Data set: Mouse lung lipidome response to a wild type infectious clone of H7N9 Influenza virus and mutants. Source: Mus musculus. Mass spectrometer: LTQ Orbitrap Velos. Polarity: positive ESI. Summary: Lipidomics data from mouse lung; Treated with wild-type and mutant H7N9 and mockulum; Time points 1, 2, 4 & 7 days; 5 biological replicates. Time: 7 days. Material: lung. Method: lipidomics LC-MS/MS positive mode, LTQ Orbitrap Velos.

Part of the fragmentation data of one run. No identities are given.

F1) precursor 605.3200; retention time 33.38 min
Product m/z | 135.080 | 161.126 | 207.142 | 213.050 | 225.064 | 247.269 | 265.224 | 267.309 | 269.120 | 279.105 | 281.163 | 315.082 | 321.335 | 335.257 | 337.227 | 399.166 | 400.071 | 475.434 | 504.290 | 531.523 | 542.252 | 545.386 | 547.427 | 549.549 | 560.473 | 586.712 | 587.493 | 588.566
height | 32 | 40 | 25 | 56 | 133 | 25 | 233 | 120 | 154 | 131 | 41 | 31 | 46 | 119 | 124 | 999 | 96 | 19 | 25 | 37 | 26 | 47 | 29 | 22 | 28 | 56 | 128 | 29

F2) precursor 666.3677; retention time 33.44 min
Product m/z | 159.081 | 213.164 | 215.143 | 223.052 | 241.195 | 243.175 | 271.206 | 279.115 | 335.177 | 433.154 | 453.123 | 509.185 | 565.248 | 621.310
height | 11 | 11 | 30 | 41 | 11 | 11 | 73 | 92 | 99 | 65 | 86 | 418 | 126 | 999

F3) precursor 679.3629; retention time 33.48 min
Product m/z | 169.127 | 184.150 | 325.196 | 406.280 | 411.201 | 473.279 | 485.399 | 494.442 | 505.108 | 537.377 | 549.341 | 561.370 | 563.458 | 591.471 | 603.522 | 606.547 | 608.459 | 615.588 | 619.530 | 621.398 | 623.344 | 633.615 | 634.554 | 635.473 | 644.516 | 660.521 | 661.534 | 662.626
height | 70 | 138 | 112 | 70 | 78 | 108 | 107 | 68 | 110 | 151 | 85 | 73 | 100 | 119 | 105 | 285 | 88 | 73 | 104 | 342 | 83 | 144 | 280 | 107 | 89 | 168 | 999 | 559

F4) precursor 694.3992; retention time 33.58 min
Product m/z | 184.077 | 389.302 | 428.242 | 465.314 | 487.330 | 509.432 | 548.959 | 550.582 | 551.572 | 553.533 | 579.457 | 595.527 | 596.385 | 605.446 | 613.421 | 617.650 | 618.516 | 620.858 | 621.482 | 622.438 | 631.424 | 636.286 | 648.600 | 649.509 | 658.630 | 675.609 | 676.572 | 677.386
height | 593 | 89 | 108 | 106 | 145 | 362 | 121 | 203 | 329 | 93 | 148 | 112 | 119 | 145 | 185 | 134 | 158 | 547 | 999 | 311 | 237 | 168 | 108 | 242 | 98 | 104 | 511 | 136

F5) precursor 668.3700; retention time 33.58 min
Product m/z | 215.141 | 216.146 | 223.051 | 271.207 | 272.208 | 273.211 | 279.114 | 280.117 | 281.120 | 335.177 | 336.180 | 337.184 | 434.155 | 435.160 | 453.113 | 454.128 | 455.128 | 509.180 | 510.189 | 511.191 | 566.254 | 567.253 | 622.313 | 623.316
height | 17 | 11 | 23 | 22 | 35 | 19 | 31 | 43 | 13 | 25 | 34 | 22 | 35 | 30 | 12 | 24 | 50 | 35 | 156 | 249 | 30 | 103 | 110 | 999

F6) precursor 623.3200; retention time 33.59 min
Product m/z | 133.101 | 147.117 | 148.120 | 189.164 | 190.167 | 223.052 | 224.055 | 239.047 | 240.050 | 244.998 | 246.001 | 279.114 | 280.118 | 295.109 | 296.113 | 321.029 | 322.033 | 352.176 | 377.092 | 378.095 | 379.097 | 433.154 | 434.158 | 435.160 | 510.189 | 566.251 | 567.253 | 623.317
height | 6 | 42 | 20 | 13 | 12 | 11 | 8 | 14 | 8 | 41 | 10 | 6 | 9 | 16 | 17 | 14 | 13 | 8 | 32 | 35 | 12 | 162 | 288 | 132 | 9 | 14 | 7 | 999

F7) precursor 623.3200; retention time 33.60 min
Product m/z | 321.008 | 351.198 | 352.157 | 377.101 | 378.091 | 433.192 | 434.187 | 435.151 | 454.112 | 509.222 | 510.236 | 511.227 | 566.298 | 567.367
height | 47 | 46 | 67 | 108 | 97 | 632 | 999 | 285 | 78 | 48 | 175 | 56 | 205 | 93

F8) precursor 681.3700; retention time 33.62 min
Product m/z | 377.351 | 440.224 | 462.435 | 496.467 | 539.236 | 540.561 | 556.694 | 569.505 | 583.491 | 586.224 | 587.519 | 598.068 | 605.251 | 607.515 | 612.567 | 618.602 | 621.381 | 622.412 | 623.291 | 625.378 | 636.520 | 637.263 | 646.210 | 647.571 | 662.614 | 663.537 | 664.472 | 673.144
height | 68 | 76 | 79 | 197 | 76 | 91 | 87 | 64 | 138 | 57 | 65 | 59 | 60 | 64 | 65 | 106 | 999 | 985 | 56 | 123 | 96 | 90 | 133 | 103 | 307 | 359 | 78 | 117

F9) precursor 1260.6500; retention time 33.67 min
Product m/z | 564.194 | 623.507 | 679.380 | 710.562 | 745.105 | 810.582 | 830.436 | 856.494 | 882.416 | 900.754 | 950.856 | 1098.458 | 1146.676 | 1162.804 | 1173.315 | 1216.361 | 1224.396 | 1225.743 | 1243.048
height | 126 | 102 | 44 | 85 | 100 | 212 | 63 | 60 | 36 | 44 | 999 | 228 | 86 | 40 | 128 | 57 | 337 | 127 | 151

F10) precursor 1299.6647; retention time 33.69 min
Product m/z | 602.613 | 660.388 | 767.750 | 836.554 | 841.486 | 846.491 | 849.835 | 856.728 | 932.899 | 993.635 | 995.729 | 1001.177 | 1038.136 | 1041.557 | 1045.550 | 1135.417 | 1139.578 | 1155.583 | 1159.447 | 1160.330 | 1187.641 | 1214.574 | 1242.846 | 1243.681 | 1251.827 | 1255.658 | 1267.772 | 1281.718
height | 247 | 512 | 214 | 169 | 183 | 448 | 172 | 298 | 268 | 162 | 206 | 334 | 460 | 243 | 219 | 406 | 193 | 476 | 294 | 187 | 343 | 276 | 290 | 830 | 359 | 999 | 279 | 884

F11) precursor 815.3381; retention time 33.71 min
Product m/z | 116.968 | 125.000 | 134.979 | 149.925 | 155.829 | 184.073 | 185.077 | 195.036 | 207.997 | 235.135 | 264.258 | 267.267 | 282.240 | 303.146 | 309.721 | 387.449 | 394.415 | 453.113 | 488.249 | 492.561 | 521.375 | 563.630 | 582.403 | 608.399 | 630.550 | 742.919 | 807.248
height | 408 | 15 | 26 | 11 | 11 | 860 | 40 | 999 | 37 | 12 | 12 | 13 | 13 | 11 | 12 | 11 | 11 | 22 | 14 | 13 | 12 | 13 | 10 | 11 | 50 | 12 | 14

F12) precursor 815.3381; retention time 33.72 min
Product m/z | 184.026 | 194.992 | 195.941 | 461.309 | 598.648 | 627.812 | 628.664 | 629.608 | 630.622 | 631.509 | 643.473 | 673.513 | 674.580 | 715.758 | 716.670 | 726.597 | 754.868 | 756.531 | 771.632 | 779.749 | 796.697 | 797.672
height | 142 | 999 | 14 | 19 | 17 | 13 | 50 | 346 | 718 | 24 | 14 | 27 | 40 | 10 | 22 | 18 | 10 | 15 | 13 | 18 | 73 | 57

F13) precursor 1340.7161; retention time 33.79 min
Product m/z | 349.074 | 367.073 | 548.192 | 637.410 | 705.444 | 719.361 | 720.392 | 744.991 | 746.437 | 816.844 | 819.205 | 903.110 | 947.527 | 992.731 | 1007.534 | 1027.372 | 1035.522 | 1085.626 | 1095.805 | 1096.790 | 1181.724 | 1198.126 | 1224.269 | 1323.489
height | 19 | 24 | 105 | 115 | 80 | 999 | 452 | 26 | 81 | 32 | 35 | 48 | 70 | 73 | 38 | 44 | 140 | 56 | 98 | 41 | 52 | 34 | 37 | 92

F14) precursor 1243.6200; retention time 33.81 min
Product m/z | 335.147 | 433.148 | 565.245 | 621.434 | 622.433 | 623.402 | 633.388 | 638.379 | 695.017 | 790.247 | 794.626 | 817.102 | 941.720 | 1058.873 | 1102.751 | 1155.222 | 1180.362 | 1197.673 | 1199.507 | 1208.718
height | 121 | 55 | 23 | 483 | 999 | 451 | 18 | 75 | 54 | 19 | 86 | 14 | 20 | 47 | 86 | 64 | 37 | 61 | 95 | 40

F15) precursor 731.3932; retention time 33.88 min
Product m/z | 184.025 | 184.900 | 393.375 | 425.352 | 447.328 | 481.442 | 542.250 | 546.557 | 559.530 | 577.567 | 589.786 | 590.619 | 612.393 | 614.029 | 621.363 | 625.328 | 633.646 | 644.439 | 668.497 | 670.061 | 671.389 | 673.452 | 686.764 | 689.482 | 694.159 | 697.495 | 713.524 | 714.559
height | 999 | 53 | 110 | 77 | 52 | 60 | 50 | 94 | 40 | 65 | 88 | 266 | 47 | 44 | 49 | 58 | 154 | 74 | 53 | 65 | 45 | 58 | 80 | 57 | 46 | 44 | 478 | 74

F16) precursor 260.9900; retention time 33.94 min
Product m/z | 115.856 | 127.085 | 146.939 | 147.842 | 163.016 | 163.189 | 189.006 | 191.113 | 260.993
height | 20 | 21 | 20 | 21 | 92 | 27 | 23 | 21 | 999

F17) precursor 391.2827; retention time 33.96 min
Product m/z | 113.081 | 148.953 | 166.961 | 261.007 | 279.108 | 280.053 | 289.086 | 373.293
height | 315 | 924 | 209 | 246 | 999 | 12 | 19 | 46

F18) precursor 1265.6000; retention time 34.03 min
Product m/z | 643.314 | 644.347 | 645.362 | 646.465
height | 597 | 999 | 581 | 11

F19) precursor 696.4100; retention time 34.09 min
Product m/z | 277.172 | 348.141 | 367.262 | 390.135 | 501.438 | 511.405 | 513.558 | 520.595 | 551.327 | 553.388 | 555.655 | 572.522 | 598.453 | 615.591 | 620.442 | 621.398 | 622.469 | 623.387 | 632.957 | 633.657 | 636.505 | 638.485 | 649.077 | 651.513 | 653.527 | 654.476 | 678.477 | 679.341
height | 64 | 76 | 73 | 69 | 62 | 497 | 59 | 63 | 62 | 55 | 78 | 90 | 185 | 128 | 87 | 999 | 240 | 380 | 121 | 368 | 167 | 95 | 63 | 399 | 67 | 82 | 701 | 173

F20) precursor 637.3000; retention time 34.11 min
Product m/z | 337.023 | 393.087 | 469.118 | 525.180 | 581.243 | 637.305
height | 24 | 67 | 21 | 280 | 999 | 359

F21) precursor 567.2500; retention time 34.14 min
Product m/z | 159.080 | 160.083 | 193.039 | 215.143 | 216.146 | 217.149 | 223.050 | 224.054 | 225.057 | 244.179 | 271.206 | 272.208 | 273.212 | 279.114 | 280.117 | 281.120 | 282.051 | 335.178 | 336.179 | 337.182 | 378.094 | 379.095 | 398.069 | 454.124 | 455.129 | 510.188 | 511.190 | 567.253
height | 58 | 53 | 29 | 121 | 132 | 85 | 135 | 164 | 77 | 32 | 127 | 139 | 145 | 156 | 208 | 130 | 27 | 66 | 147 | 96 | 77 | 42 | 44 | 133 | 304 | 222 | 967 | 999

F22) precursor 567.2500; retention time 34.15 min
Product m/z | 215.155 | 216.080 | 217.066 | 223.060 | 223.944 | 241.204 | 242.276 | 243.152 | 271.183 | 272.157 | 273.209 | 279.076 | 280.173 | 281.058 | 282.034 | 335.159 | 336.196 | 337.170 | 454.136 | 455.136 | 504.254 | 509.359 | 510.223 | 511.211 | 511.952 | 522.038 | 522.817 | 549.294
height | 16 | 24 | 12 | 16 | 16 | 21 | 20 | 19 | 42 | 54 | 47 | 26 | 29 | 29 | 19 | 60 | 62 | 87 | 32 | 76 | 17 | 20 | 282 | 999 | 19 | 539 | 17 | 30

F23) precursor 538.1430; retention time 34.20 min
Product m/z | 104.107 | 149.045 | 150.043 | 151.042 | 167.055 | 184.074 | 221.086 | 223.070 | 225.043 | 281.051 | 282.052 | 283.048 | 299.062 | 300.062 | 301.059 | 328.962 | 344.974 | 346.974 | 361.024 | 417.034 | 466.837 | 468.902
height | 457 | 787 | 80 | 247 | 195 | 90 | 112 | 90 | 69 | 610 | 167 | 893 | 713 | 346 | 999 | 84 | 130 | 313 | 192 | 735 | 64 | 50

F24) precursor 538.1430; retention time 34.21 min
Product m/z | 281.021 | 282.090 | 283.078 | 299.214 | 397.372 | 417.157 | 475.513 | 477.534 | 491.881 | 492.563 | 493.464 | 504.476 | 505.141 | 519.495 | 521.085 | 522.020
height | 77 | 35 | 103 | 15 | 19 | 11 | 22 | 12 | 16 | 44 | 65 | 16 | 270 | 31 | 999 | 28

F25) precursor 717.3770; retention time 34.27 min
Product m/z | 183.970 | 254.998 | 355.307 | 397.276 | 427.217 | 483.303 | 489.469 | 532.453 | 544.565 | 545.522 | 574.497 | 576.594 | 605.632 | 619.569 | 629.481 | 632.367 | 641.380 | 653.335 | 655.181 | 657.438 | 659.448 | 672.372 | 674.220 | 681.421 | 682.716 | 699.441 | 700.416 | 704.248
height | 92 | 85 | 72 | 106 | 76 | 79 | 70 | 114 | 86 | 97 | 111 | 293 | 71 | 999 | 141 | 167 | 84 | 143 | 104 | 167 | 320 | 205 | 80 | 75 | 75 | 712 | 486 | 205

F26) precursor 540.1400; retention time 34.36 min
Product m/z | 123.034 | 280.990 | 283.094 | 284.154 | 284.997 | 327.171 | 341.186 | 381.659 | 435.268 | 441.406 | 448.798 | 454.991 | 459.486 | 476.778 | 477.458 | 480.093 | 481.086 | 482.105 | 484.289 | 494.595 | 495.465 | 504.402 | 505.314 | 507.141 | 521.764 | 522.570 | 523.173 | 524.016
height | 26 | 27 | 58 | 21 | 23 | 40 | 35 | 19 | 47 | 23 | 19 | 25 | 85 | 36 | 256 | 48 | 33 | 26 | 17 | 47 | 185 | 23 | 25 | 198 | 61 | 193 | 999 | 47

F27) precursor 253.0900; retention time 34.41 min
Product m/z | 95.117 | 109.091 | 123.101 | 125.095 | 135.067 | 137.135 | 139.095 | 141.060 | 151.054 | 161.162 | 163.101 | 165.166 | 169.089 | 170.893 | 175.027 | 177.163 | 179.072 | 193.010 | 194.993 | 197.076 | 207.153 | 209.065 | 210.201 | 211.009 | 217.144 | 225.184 | 235.141 | 236.162
height | 21 | 22 | 52 | 55 | 22 | 32 | 33 | 43 | 68 | 37 | 28 | 44 | 73 | 22 | 60 | 34 | 24 | 102 | 467 | 38 | 122 | 20 | 19 | 657 | 141 | 65 | 999 | 58

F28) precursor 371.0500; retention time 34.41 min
Product m/z | 116.968 | 118.984 | 159.015 | 161.031 | 192.898 | 195.036 | 252.955 | 268.950 | 295.002 | 310.997 | 329.008 | 353.044 | 371.055
height | 143 | 23 | 26 | 19 | 22 | 999 | 16 | 80 | 16 | 100 | 111 | 42 | 53

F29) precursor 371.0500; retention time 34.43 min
Product m/z | 111.063 | 117.017 | 129.052 | 146.979 | 160.986 | 194.951 | 203.056 | 237.080 | 241.039 | 253.025 | 259.111 | 268.217 | 268.863 | 283.204 | 294.970 | 296.016 | 308.200 | 310.995 | 311.899 | 313.045 | 315.226 | 325.236 | 326.318 | 328.962 | 330.188 | 353.058 | 354.215 | 355.062
height | 38 | 12 | 148 | 107 | 27 | 239 | 30 | 13 | 175 | 25 | 525 | 21 | 45 | 24 | 109 | 13 | 13 | 135 | 13 | 31 | 14 | 46 | 53 | 999 | 20 | 240 | 21 | 368

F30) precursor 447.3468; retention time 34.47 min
Product m/z | 85.100 | 99.119 | 141.052 | 141.851 | 148.978 | 167.015 | 181.103 | 255.249 | 287.209 | 289.031 | 307.198 | 359.419 | 360.806 | 363.049 | 373.392 | 384.278 | 387.134 | 388.134 | 389.318 | 391.183 | 401.396 | 402.299 | 403.386 | 405.033 | 419.426 | 429.342 | 431.045 | 432.227
height | 224 | 207 | 698 | 24 | 53 | 19 | 18 | 22 | 22 | 999 | 330 | 28 | 27 | 20 | 15 | 21 | 41 | 15 | 52 | 117 | 21 | 68 | 26 | 19 | 14 | 274 | 777 | 19

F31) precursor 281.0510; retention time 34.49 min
Product m/z | 104.977 | 109.050 | 111.123 | 113.154 | 123.080 | 135.109 | 139.132 | 149.131 | 151.104 | 165.064 | 166.168 | 167.093 | 169.156 | 193.167 | 195.162 | 197.188 | 205.171 | 207.056 | 211.200 | 219.259 | 221.188 | 223.098 | 224.088 | 245.155 | 249.250 | 262.178 | 263.176 | 264.189
height | 37 | 34 | 35 | 32 | 52 | 38 | 35 | 37 | 31 | 49 | 28 | 67 | 82 | 111 | 37 | 43 | 71 | 79 | 26 | 33 | 223 | 108 | 32 | 215 | 71 | 67 | 999 | 72

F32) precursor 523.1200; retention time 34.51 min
Product m/z | 184.098 | 207.034 | 209.014 | 211.082 | 222.990 | 224.116 | 225.011 | 281.064 | 282.011 | 283.043 | 297.154 | 298.038 | 299.063 | 300.135 | 301.084 | 441.439 | 460.483 | 463.472 | 464.378 | 465.252 | 478.413 | 479.281 | 487.300 | 491.253 | 504.523 | 505.257 | 506.291 | 507.196
height | 50 | 89 | 67 | 53 | 426 | 97 | 334 | 694 | 323 | 875 | 254 | 195 | 626 | 103 | 252 | 86 | 61 | 63 | 57 | 58 | 54 | 59 | 99 | 48 | 339 | 999 | 79 | 78

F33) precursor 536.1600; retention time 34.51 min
Product m/z | 147.066 | 149.045 | 167.055 | 221.084 | 223.063 | 225.042 | 239.095 | 281.051 | 283.030 | 297.082 | 299.062 | 326.965 | 341.018 | 344.976 | 355.070 | 359.029 | 399.008 | 415.037 | 449.147 | 503.107
height | 29 | 479 | 98 | 114 | 100 | 21 | 52 | 788 | 14 | 21 | 999 | 46 | 100 | 152 | 25 | 154 | 11 | 569 | 15 | 70

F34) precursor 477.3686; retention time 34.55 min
Product m/z | 123.018 | 137.096 | 195.037 | 285.186 | 289.932 | 300.933 | 335.229 | 341.304 | 347.301 | 355.209 | 387.450 | 393.057 | 403.289 | 414.053 | 416.364 | 417.266 | 419.263 | 420.312 | 421.345 | 431.367 | 432.376 | 435.331 | 441.336 | 445.414 | 459.388 | 460.396 | 462.333 | 468.818
height | 41 | 34 | 42 | 42 | 34 | 37 | 73 | 67 | 58 | 54 | 39 | 41 | 108 | 79 | 29 | 98 | 77 | 47 | 63 | 26 | 52 | 76 | 52 | 100 | 999 | 281 | 49 | 29

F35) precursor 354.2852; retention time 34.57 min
Product m/z | 103.045 | 163.119 | 175.015 | 175.807 | 266.916 | 294.171 | 309.185 | 336.314 | 337.208
height | 999 | 11 | 716 | 20 | 108 | 14 | 48 | 110 | 353

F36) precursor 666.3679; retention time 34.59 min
Product m/z | 213.164 | 215.143 | 223.052 | 271.206 | 279.115 | 335.177 | 433.154 | 453.123 | 509.186 | 565.249 | 621.311
height | 12 | 33 | 44 | 66 | 95 | 97 | 65 | 86 | 396 | 133 | 999

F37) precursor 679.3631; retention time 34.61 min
Product m/z | 184.025 | 253.319 | 254.251 | 389.299 | 394.344 | 407.368 | 421.343 | 433.479 | 477.405 | 485.358 | 494.456 | 505.492 | 521.363 | 549.419 | 585.422 | 604.683 | 615.540 | 619.615 | 621.518 | 623.473 | 626.705 | 633.820 | 634.767 | 649.524 | 660.989 | 661.697 | 662.581 | 670.532
height | 330 | 136 | 101 | 128 | 184 | 109 | 143 | 151 | 114 | 112 | 313 | 138 | 124 | 118 | 170 | 156 | 143 | 274 | 241 | 112 | 120 | 276 | 137 | 110 | 728 | 999 | 384 | 137

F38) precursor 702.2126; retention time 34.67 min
Product m/z | 184.073 | 223.003 | 281.031 | 297.047 | 315.157 | 325.191 | 355.063 | 364.354 | 371.089 | 383.272 | 429.118 | 445.135 | 446.243 | 462.863 | 503.394 | 507.196 | 519.365 | 561.629 | 604.632 | 614.635 | 639.600 | 644.322 | 657.286 | 667.052 | 683.504 | 684.594 | 685.599 | 692.767
height | 53 | 132 | 52 | 147 | 61 | 40 | 360 | 126 | 409 | 59 | 438 | 911 | 36 | 48 | 56 | 65 | 39 | 82 | 39 | 31 | 69 | 37 | 58 | 999 | 107 | 276 | 199 | 33

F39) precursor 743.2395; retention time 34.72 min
Product m/z | 176.083 | 184.063 | 194.968 | 303.221 | 339.024 | 381.139 | 434.508 | 441.521 | 459.270 | 548.530 | 553.197 | 558.586 | 560.510 | 581.696 | 587.482 | 599.588 | 602.429 | 626.443 | 644.457 | 645.652 | 656.439 | 667.572 | 678.900 | 683.636 | 684.570 | 698.544 | 724.745 | 725.604
height | 203 | 600 | 328 | 260 | 250 | 250 | 216 | 251 | 192 | 397 | 239 | 376 | 215 | 413 | 223 | 271 | 503 | 205 | 198 | 999 | 268 | 330 | 379 | 589 | 362 | 958 | 290 | 613

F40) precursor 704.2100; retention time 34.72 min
Product m/z | 184.064 | 223.022 | 224.990 | 281.090 | 297.214 | 342.095 | 354.991 | 356.085 | 357.137 | 371.036 | 372.115 | 373.146 | 429.158 | 430.123 | 431.179 | 445.068 | 446.240 | 447.057 | 465.132 | 469.442 | 521.192 | 606.622 | 653.230 | 668.210 | 669.207 | 685.538 | 686.572 | 688.269
height | 198 | 94 | 48 | 81 | 75 | 46 | 145 | 57 | 90 | 108 | 86 | 121 | 209 | 80 | 390 | 262 | 309 | 441 | 67 | 66 | 89 | 58 | 155 | 168 | 999 | 73 | 90 | 51

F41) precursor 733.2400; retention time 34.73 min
Product m/z | 183.992 | 222.995 | 224.012 | 281.106 | 282.052 | 283.029 | 297.172 | 298.127 | 355.068 | 356.059 | 357.035 | 358.094 | 371.049 | 372.180 | 373.111 | 374.087 | 429.101 | 430.093 | 431.105 | 432.099 | 445.131 | 446.116 | 447.111 | 448.105 | 449.177 | 522.129 | 654.108 | 670.012
height | 999 | 141 | 79 | 85 | 76 | 62 | 78 | 73 | 121 | 193 | 232 | 135 | 212 | 309 | 310 | 305 | 189 | 405 | 459 | 638 | 181 | 394 | 543 | 661 | 55 | 75 | 108 | 758

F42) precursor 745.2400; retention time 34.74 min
Product m/z | 179.185 | 184.041 | 250.044 | 279.179 | 360.289 | 386.199 | 425.236 | 461.418 | 463.545 | 477.358 | 489.115 | 504.869 | 505.517 | 511.754 | 530.517 | 551.487 | 557.310 | 587.156 | 602.440 | 604.601 | 614.841 | 647.625 | 663.486 | 687.164 | 700.597 | 726.458 | 727.757 | 728.743
height | 189 | 528 | 180 | 216 | 218 | 153 | 151 | 262 | 148 | 173 | 269 | 162 | 182 | 221 | 151 | 254 | 224 | 175 | 175 | 395 | 140 | 553 | 194 | 382 | 292 | 434 | 999 | 178

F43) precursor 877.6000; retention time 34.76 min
Product m/z | 203.134 | 219.086 | 336.210 | 346.120 | 364.181 | 396.134 | 470.186 | 502.255 | 526.334 | 548.395 | 554.322 | 558.255 | 576.246 | 577.254 | 582.391 | 604.331 | 614.323 | 632.257 | 660.543 | 688.305 | 692.611 | 716.569 | 720.365 | 772.567 | 776.529 | 790.659 | 791.585 | 859.570
height | 29 | 337 | 83 | 29 | 261 | 394 | 591 | 21 | 109 | 19 | 51 | 289 | 999 | 31 | 21 | 25 | 85 | 444 | 94 | 278 | 25 | 37 | 62 | 133 | 59 | 23 | 96 | 27

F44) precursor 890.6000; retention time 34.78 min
Product m/z | 361.302 | 363.291 | 385.266 | 387.330 | 487.211 | 505.330 | 509.413 | 553.387 | 606.200 | 673.620 | 687.711 | 705.641 | 715.571 | 718.609 | 754.745 | 771.656 | 782.403 | 802.833 | 803.618 | 827.707 | 830.711 | 831.620 | 845.669 | 854.560 | 858.466 | 872.660 | 873.699 | 876.800
height | 63 | 122 | 50 | 72 | 52 | 56 | 70 | 41 | 173 | 64 | 81 | 999 | 44 | 67 | 65 | 68 | 61 | 60 | 258 | 52 | 61 | 72 | 57 | 73 | 70 | 322 | 102 | 50

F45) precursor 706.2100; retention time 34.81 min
Product m/z | 184.050 | 223.140 | 225.138 | 283.126 | 297.047 | 357.079 | 364.369 | 373.239 | 374.276 | 375.173 | 431.142 | 433.217 | 445.049 | 446.197 | 447.175 | 448.228 | 449.262 | 523.331 | 565.323 | 586.579 | 622.521 | 632.564 | 646.730 | 661.524 | 671.165 | 672.315 | 687.646 | 688.556
height | 999 | 55 | 88 | 58 | 58 | 112 | 54 | 264 | 96 | 112 | 193 | 115 | 46 | 56 | 271 | 149 | 198 | 75 | 69 | 68 | 49 | 46 | 44 | 44 | 686 | 45 | 47 | 222

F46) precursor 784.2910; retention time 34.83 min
Product m/z | 91.054 | 93.070 | 95.086 | 98.984 | 100.112 | 105.070 | 117.070 | 119.086 | 120.966 | 125.000 | 129.068 | 131.086 | 133.101 | 145.101 | 146.982 | 147.118 | 155.010 | 157.101 | 161.131 | 171.118 | 184.073 | 185.077 | 207.998 | 211.036 | 266.286 | 577.516 | 599.501 | 601.520
height | 15 | 18 | 31 | 24 | 162 | 21 | 20 | 23 | 27 | 21 | 15 | 28 | 13 | 17 | 23 | 13 | 80 | 14 | 14 | 12 | 999 | 73 | 192 | 31 | 14 | 46 | 28 | 10

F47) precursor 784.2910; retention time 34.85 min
Product m/z | 184.016 | 185.107 | 208.008 | 293.356 | 337.350 | 364.269 | 367.419 | 421.373 | 473.432 | 474.377 | 519.016 | 577.640 | 599.579 | 600.594 | 601.661 | 642.897 | 643.644 | 667.175 | 686.734 | 697.562 | 723.710 | 724.629 | 725.552 | 726.485 | 739.390 | 748.631 | 765.574 | 766.674
height | 444 | 66 | 144 | 71 | 40 | 149 | 56 | 209 | 100 | 47 | 42 | 100 | 999 | 44 | 48 | 81 | 241 | 77 | 130 | 47 | 62 | 217 | 147 | 63 | 63 | 79 | 95 | 307

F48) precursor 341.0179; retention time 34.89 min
Product m/z | 151.058 | 193.189 | 211.146 | 212.091 | 213.188 | 227.261 | 229.124 | 241.170 | 249.111 | 256.258 | 263.258 | 267.282 | 269.172 | 270.266 | 281.212 | 282.181 | 283.156 | 284.714 | 295.321 | 299.203 | 304.378 | 305.293 | 306.247 | 322.252 | 323.264 | 324.254 | 324.972 | 325.934
height | 25 | 27 | 23 | 22 | 22 | 23 | 31 | 24 | 37 | 32 | 29 | 57 | 34 | 43 | 168 | 51 | 34 | 64 | 68 | 86 | 50 | 381 | 48 | 140 | 999 | 106 | 782 | 235

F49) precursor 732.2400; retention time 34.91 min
Product m/z | 184.017 | 207.059 | 209.017 | 223.111 | 224.072 | 225.109 | 281.088 | 282.104 | 283.142 | 297.102 | 298.298 | 299.125 | 355.078 | 356.085 | 357.069 | 371.138 | 372.145 | 373.108 | 429.091 | 430.141 | 431.122 | 445.148 | 446.158 | 447.143 | 521.254 | 653.109 | 668.105 | 669.188
height | 181 | 83 | 55 | 234 | 59 | 109 | 120 | 80 | 59 | 92 | 78 | 93 | 268 | 169 | 285 | 434 | 312 | 518 | 610 | 413 | 959 | 451 | 361 | 999 | 137 | 121 | 138 | 785

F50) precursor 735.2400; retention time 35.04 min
Product m/z | 183.947 | 184.898 | 225.059 | 299.019 | 300.109 | 356.107 | 357.000 | 358.047 | 359.064 | 360.036 | 372.095 | 373.071 | 374.110 | 375.070 | 376.096 | 430.050 | 431.105 | 432.108 | 433.071 | 434.070 | 446.108 | 447.104 | 448.039 | 449.131 | 450.049 | 656.219 | 671.297 | 672.181
height | 999 | 86 | 41 | 34 | 31 | 30 | 61 | 64 | 27 | 35 | 38 | 86 | 128 | 59 | 35 | 31 | 124 | 201 | 114 | 137 | 50 | 96 | 172 | 122 | 167 | 29 | 57 | 186

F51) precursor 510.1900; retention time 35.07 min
Product m/z | 237.042 | 238.052 | 239.054 | 313.083 | 460.209 | 461.148 | 461.915 | 465.513
height | 141 | 55 | 136 | 22 | 43 | 999 | 44 | 17
